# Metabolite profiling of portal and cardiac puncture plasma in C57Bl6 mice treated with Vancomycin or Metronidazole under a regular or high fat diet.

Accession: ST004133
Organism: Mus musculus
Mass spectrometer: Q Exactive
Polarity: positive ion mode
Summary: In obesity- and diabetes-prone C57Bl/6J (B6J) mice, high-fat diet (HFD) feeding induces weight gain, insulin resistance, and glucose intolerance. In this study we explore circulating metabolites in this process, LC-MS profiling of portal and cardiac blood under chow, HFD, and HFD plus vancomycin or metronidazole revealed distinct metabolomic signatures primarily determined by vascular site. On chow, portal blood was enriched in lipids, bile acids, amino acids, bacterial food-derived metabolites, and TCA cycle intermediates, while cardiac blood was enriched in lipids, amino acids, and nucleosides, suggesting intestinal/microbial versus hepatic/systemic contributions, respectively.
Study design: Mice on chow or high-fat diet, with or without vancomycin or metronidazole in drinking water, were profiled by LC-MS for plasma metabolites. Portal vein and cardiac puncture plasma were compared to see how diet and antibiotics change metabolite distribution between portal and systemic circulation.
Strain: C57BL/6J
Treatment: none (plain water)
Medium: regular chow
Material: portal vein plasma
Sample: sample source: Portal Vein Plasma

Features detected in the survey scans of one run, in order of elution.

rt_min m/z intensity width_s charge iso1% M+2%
1.66 534.325 2.3e5 4 - - -
1.66 415.279 2.3e5 3 - - -
1.66 297.240 2.2e5 6 - - -
1.66 473.308 2.1e6 3 - - -
1.66 648.390 1.1e6 3 1 41 -
1.66 559.380 1.1e6 4 - - -
1.66 590.422 8.7e5 4 1 35 -
1.66 660.390 6.3e5 5 1 42 -
1.66 455.297 5.0e5 4 - - -
1.66 541.370 4.0e5 3 1 34 -
1.66 460.323 3.5e5 7 1 45 -
1.66 442.168 3.4e5 3 - - -
1.66 635.378 2.9e5 4 - - -
1.66 753.432 2.8e5 4 1 48 -
1.66 588.370 2.7e5 5 - - -
1.66 746.462 2.6e5 3 1 36 -
1.66 86.096 4.1e5 2 - - -
1.66 223.168 3.6e5 5 - - -
1.66 283.261 3.3e5 5 - - -
1.67 690.612 1.4e6 3 1 52 -
1.67 347.222 3.2e5 3 - - -
1.67 285.092 2.5e5 3 - - -
1.67 364.249 2.3e5 3 - - -
1.67 250.036 2.2e5 2 - - -
1.67 293.209 2.2e5 4 - - -
1.67 476.319 3.7e6 4 1 24 5
1.67 720.446 1.4e6 4 1 48 10
1.67 666.613 8.1e5 3 1 46 14
1.67 634.375 7.4e5 3 - - -
1.67 223.987 7.0e5 5 - - -
1.67 362.251 6.2e5 6 - - -
1.67 688.597 4.3e5 3 - - -
1.67 662.477 4.1e5 4 - - -
1.67 648.462 3.7e5 4 - - -
1.67 646.375 3.4e5 4 1 40 -
1.67 135.116 2.6e5 3 - - -
1.67 567.346 2.5e5 3 - - -
1.67 147.116 2.2e5 3 - - -
1.68 459.292 2.6e6 3 - - -
1.68 545.366 1.2e6 4 - - -
1.68 383.364 1.1e6 2 1 32 -
1.68 441.281 5.9e5 4 - - -
1.68 348.235 4.9e5 7 - - -
1.68 527.354 4.6e5 4 - - -
1.68 161.132 2.9e5 3 - - -
1.68 569.305 2.4e5 3 - - -
1.68 467.259 1.1e6 3 1 30 -
1.68 397.380 6.4e5 2 - - -
1.68 227.062 2.5e5 4 - - -
1.68 381.349 2.4e5 2 - - -
1.68 243.209 2.3e5 2 - - -
1.68 606.381 2.2e5 4 - - -
1.69 419.280 2.5e5 4 - - -
1.69 560.339 2.2e5 5 - - -
1.69 553.332 2.8e6 4 1 31 -
1.69 391.282 1.4e6 3 1 27 -
1.69 373.271 7.6e5 3 1 26 -
1.69 706.431 7.1e5 4 1 38 -
1.69 320.204 5.4e5 6 - - -
1.69 620.359 5.3e5 4 1 31 -
1.69 639.402 4.6e5 4 1 46 -
1.69 606.345 3.7e5 3 - - -
1.69 632.359 2.9e5 4 - - -
1.70 389.266 3.5e6 3 1 26 -
1.70 371.255 2.0e6 3 1 29 -
1.70 353.245 7.5e5 3 - - -
1.70 502.241 6.6e5 4 - - -
1.70 599.411 5.4e5 3 1 29 -
1.70 574.391 4.6e5 6 - - -
1.70 617.422 3.1e5 4 - - -
1.70 355.261 2.8e5 2 - - -
1.70 540.319 2.3e5 2 - - -
1.70 396.238 2.3e5 1 - - -
1.70 692.415 5.8e5 4 1 39 -
1.70 439.228 3.8e5 4 - - -
1.70 522.235 2.6e5 3 - - -
1.71 499.323 2.2e6 3 1 34 -
1.71 317.193 2.0e6 5 1 18 -
1.71 334.220 1.9e6 4 1 19 -
1.71 620.432 1.2e6 3 1 33 -
1.71 560.378 4.8e5 7 - - -
1.71 345.261 3.4e5 5 - - -
1.71 517.335 3.0e6 4 - - -
1.71 678.400 4.6e5 3 1 37 -
1.71 479.259 2.3e5 4 - - -
1.71 525.301 3.3e6 4 1 29 6
1.71 399.235 2.4e6 3 1 23 -
1.71 413.250 1.5e6 4 1 24 -
1.71 431.297 1.4e6 5 - - -
1.71 331.245 1.2e6 5 1 17 -
1.71 448.324 1.1e6 3 1 30 -
1.71 611.371 8.9e5 3 - - -
1.71 345.225 7.1e5 10 - - -
1.71 539.316 6.2e5 3 - - -
1.71 303.178 3.7e5 6 - - -
1.71 449.146 3.0e5 3 - - -
1.71 664.385 2.8e5 2 - - -
1.71 131.533 2.8e5 1 - - -
1.71 380.298 2.7e5 2 - - -
1.71 354.248 2.4e5 2 - - -
1.71 106.064 2.4e5 3 - - -
1.71 551.316 2.4e5 4 - - -
1.71 231.085 2.2e5 2 - - -
1.72 546.361 2.3e6 5 1 33 -
1.72 157.049 1.4e6 4 - - -
1.72 571.380 1.2e6 4 1 42 -
1.72 462.200 4.6e5 3 1 37 -
1.72 180.101 2.3e5 4 - - -
1.72 541.275 2.3e5 2 - - -
1.72 306.189 1.1e6 4 - - -
1.72 130.084 2.7e5 2 - - -
1.73 203.090 1.7e6 5 - - -
1.73 294.152 1.3e6 5 - - -
1.73 385.219 1.2e6 3 1 27 -
1.73 274.199 7.7e5 8 - - -
1.73 671.266 7.3e5 3 1 46 -
1.73 374.250 5.7e5 9 - - -
1.73 451.227 5.3e5 4 - - -
1.73 650.639 4.9e5 3 1 58 -
1.73 318.233 4.7e5 4 - - -
1.73 425.212 2.9e5 2 - - -
1.73 288.215 2.7e5 6 - - -
1.73 463.227 2.7e5 3 - - -
1.73 219.194 2.6e5 4 - - -
1.73 652.494 2.6e5 2 - - -
1.73 458.271 2.6e6 6 1 29 -
1.73 511.285 1.3e6 3 1 27 -
1.73 648.624 9.3e5 3 1 47 -
1.73 411.234 5.0e5 5 - - -
1.73 612.375 2.8e5 3 - - -
1.73 327.250 2.5e5 1 - - -
1.73 236.220 2.3e5 3 - - -
1.74 518.329 2.8e6 4 1 31 -
1.74 592.402 1.7e6 3 1 35 -
1.74 278.129 9.3e5 4 - - -
1.74 425.250 6.8e5 5 - - -
1.74 313.235 5.7e5 5 - - -
1.74 597.267 5.0e5 3 - - -
1.74 397.219 4.6e5 6 - - -
1.74 622.608 4.2e5 3 - - -
1.74 211.108 3.3e5 2 - - -
1.74 650.369 3.0e5 2 - - -
1.74 269.209 2.8e5 4 - - -
1.74 560.229 2.7e5 2 - - -
1.74 302.230 2.5e5 7 - - -
1.74 255.064 2.5e5 1 - - -
1.74 360.235 3.3e6 5 1 20 -
1.74 256.189 3.2e6 4 - - -
1.74 317.230 2.5e6 5 - - -
1.74 267.170 2.5e6 3 1 15 -
1.74 497.269 1.9e6 3 1 26 -
1.74 420.293 1.3e6 3 1 25 -
1.74 403.266 1.1e6 4 - - -
1.74 371.204 6.6e5 4 - - -
1.74 399.271 5.2e5 6 - - -
1.74 273.215 4.9e5 3 - - -
1.74 466.246 4.7e5 3 - - -
1.74 265.178 3.8e5 5 - - -
1.74 657.250 3.5e5 3 - - -
1.74 501.303 3.5e5 5 - - -
1.74 557.364 3.3e5 3 - - -
1.74 469.277 3.1e5 2 - - -
1.74 209.152 2.3e5 5 - - -
1.75 299.219 1.4e6 4 1 21 -
1.75 246.168 1.3e6 5 - - -
1.75 238.179 6.6e5 3 - - -
1.75 287.220 4.0e5 4 - - -
1.75 385.292 3.7e5 3 - - -
1.75 230.173 2.8e5 4 - - -
1.75 83.060 2.3e5 58 - - -
1.75 647.153 2.3e5 2 - - -
1.75 334.256 2.2e5 3 - - -
1.75 461.272 2.8e6 3 1 19 -
1.75 389.287 2.2e6 3 1 24 -
1.75 392.225 2.1e6 3 1 28 -
1.75 504.313 1.4e6 3 1 31 -
1.75 371.240 1.2e6 3 - - -
1.75 375.199 1.1e6 3 - - -
1.75 385.255 7.5e5 3 - - -
1.75 129.090 6.2e5 7 - - -
1.75 583.341 4.2e5 4 - - -
1.75 456.256 3.3e5 5 - - -
1.75 630.613 2.9e5 3 - - -
1.75 279.111 2.8e5 3 - - -
1.75 383.203 2.7e5 3 - - -
1.75 430.239 1.9e6 6 1 28 -
1.75 490.297 1.8e6 4 1 33 -
1.75 346.220 1.6e6 5 1 22 -
1.75 406.277 1.4e6 3 1 25 -
1.75 465.243 1.4e6 6 - - -
1.75 483.253 1.2e6 4 - - -
1.75 178.085 1.1e6 2 - - -
1.75 361.183 9.2e5 3 - - -
1.75 217.142 8.5e5 5 - - -
1.75 543.350 8.2e5 3 1 34 -
1.75 437.212 8.2e5 6 - - -
1.75 378.246 7.0e5 5 - - -
1.75 195.137 3.7e5 5 - - -
1.75 516.314 3.3e5 3 - - -
1.75 388.157 2.9e5 5 - - -
